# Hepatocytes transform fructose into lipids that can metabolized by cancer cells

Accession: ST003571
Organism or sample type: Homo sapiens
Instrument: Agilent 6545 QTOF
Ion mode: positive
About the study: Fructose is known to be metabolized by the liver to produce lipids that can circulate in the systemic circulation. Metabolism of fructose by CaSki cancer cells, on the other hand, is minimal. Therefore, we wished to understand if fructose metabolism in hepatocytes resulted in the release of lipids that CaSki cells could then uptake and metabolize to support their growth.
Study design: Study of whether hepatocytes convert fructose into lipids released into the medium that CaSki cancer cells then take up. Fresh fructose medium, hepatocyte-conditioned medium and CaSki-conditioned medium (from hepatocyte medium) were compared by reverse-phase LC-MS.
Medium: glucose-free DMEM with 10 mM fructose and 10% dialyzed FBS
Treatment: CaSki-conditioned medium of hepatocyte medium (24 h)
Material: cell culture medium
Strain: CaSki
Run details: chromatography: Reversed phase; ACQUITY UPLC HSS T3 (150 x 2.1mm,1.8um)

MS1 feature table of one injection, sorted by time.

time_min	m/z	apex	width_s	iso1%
10.83	892.5	3.2e2	30	-
10.85	682.8	3.7e2	19	-
10.87	505.4	4.3e2	3	-
10.87	748.8	3.7e2	6	-
10.87	704.0	3.2e2	11	-
10.88	716.4	3.9e2	8	-
10.95	591.6	2.8e2	3	-
10.96	505.4	5.0e2	2	-
10.97	654.8	3.2e2	19	-
10.98	748.7	4.3e2	6	-
10.99	224.9	4.8e2	9	-
11.00	682.0	4.4e2	13	-
11.01	703.5	3.7e2	10	-
11.01	1034.7	3.0e2	5	-
11.05	836.8	5.9e2	82	-
11.05	948.7	3.3e2	6	-
11.06	638.0	4.6e2	19	-
11.07	860.7	2.5e2	5	-
11.07	236.9	4.2e2	47	-
11.07	672.4	3.4e2	4	-
11.08	319.3	5.3e2	4	-
11.08	748.8	4.9e2	10	-
11.09	1080.8	3.3e2	5	-
11.09	478.4	3.1e2	6	-
11.10	946.8	3.2e2	12	-
11.11	904.7	3.7e2	6	-
11.11	550.4	3.7e2	4	-
11.12	880.7	3.4e2	9	-
11.13	632.8	4.0e2	7	-
11.13	610.8	3.4e2	13	-
11.15	629.2	3.4e2	4	-
11.17	792.8	6.1e2	9	-
11.17	628.2	6.0e2	5	-
11.17	214.9	3.7e2	26	-
11.19	748.7	3.2e2	4	-
11.21	1036.8	4.0e2	6	-
11.21	716.4	3.7e2	12	-
11.22	484.4	4.6e2	34	-
11.22	224.9	4.0e2	4	-
11.23	528.4	5.6e2	39	-
11.25	527.9	5.0e2	18	-
11.25	412.9	4.8e2	33	-
11.25	723.6	3.4e2	4	-
11.26	748.8	4.5e2	13	-
11.26	473.4	3.8e2	23	-
11.31	992.7	5.5e2	12	58
11.31	340.4	5.4e2	18	-
11.31	880.7	3.2e2	7	-
11.31	1012.7	3.6e2	34	-
11.32	224.9	3.4e2	8	-
11.33	505.9	6.3e2	7	-
11.33	440.5	3.2e2	3	-
11.35	704.5	4.3e2	13	-
11.36	610.8	2.6e2	6	-
11.37	748.8	4.1e2	17	-
11.37	946.8	3.3e2	6	-
11.40	681.5	3.7e2	11	-
11.41	816.6	4.2e2	14	-
11.41	892.5	3.7e2	21	-
11.41	616.0	3.7e2	7	-
11.41	440.5	3.7e2	5	-
11.41	820.5	2.3e2	3	-
11.42	632.8	3.6e2	28	-
11.44	483.4	6.1e2	7	-
11.46	1034.7	3.2e2	3	-
11.48	654.8	3.9e2	7	-
11.48	990.7	3.2e2	6	-
11.49	792.8	4.7e2	5	-
11.49	440.5	4.3e2	9	-
11.49	672.4	2.4e2	6	-
11.50	286.9	3.1e2	5	-
11.51	638.0	4.6e2	3	-
11.52	412.9	3.9e2	7	-
11.53	848.5	4.9e2	254	-
11.54	716.4	3.8e2	20	-
11.54	990.7	2.8e2	4	-
11.55	549.9	4.2e2	11	-
11.55	905.7	4.4e2	4	-
11.56	616.0	4.3e2	10	-
11.56	571.9	4.0e2	5	-
11.57	527.9	3.5e2	13	-
11.58	224.9	4.4e2	43	-
11.58	461.4	3.0e2	4	-
11.59	492.4	5.3e2	8	-
11.59	429.2	3.1e2	4	-
11.59	864.5	2.7e2	3	-
11.60	610.8	3.4e2	17	-
11.60	880.7	3.2e2	11	-
11.64	440.4	2.8e2	6	-
11.65	728.6	3.0e2	3	-
11.65	473.4	2.7e2	3	-
11.65	858.7	4.5e2	155	-
11.66	772.6	3.3e2	9	-
11.67	748.8	4.0e2	4	-
11.68	948.7	3.5e2	18	-
11.69	880.7	2.9e2	7	-
11.70	992.7	2.7e2	3	-
11.70	946.8	2.8e2	6	-
11.71	338.3	3.2e2	3	-
11.72	236.9	3.7e2	7	-
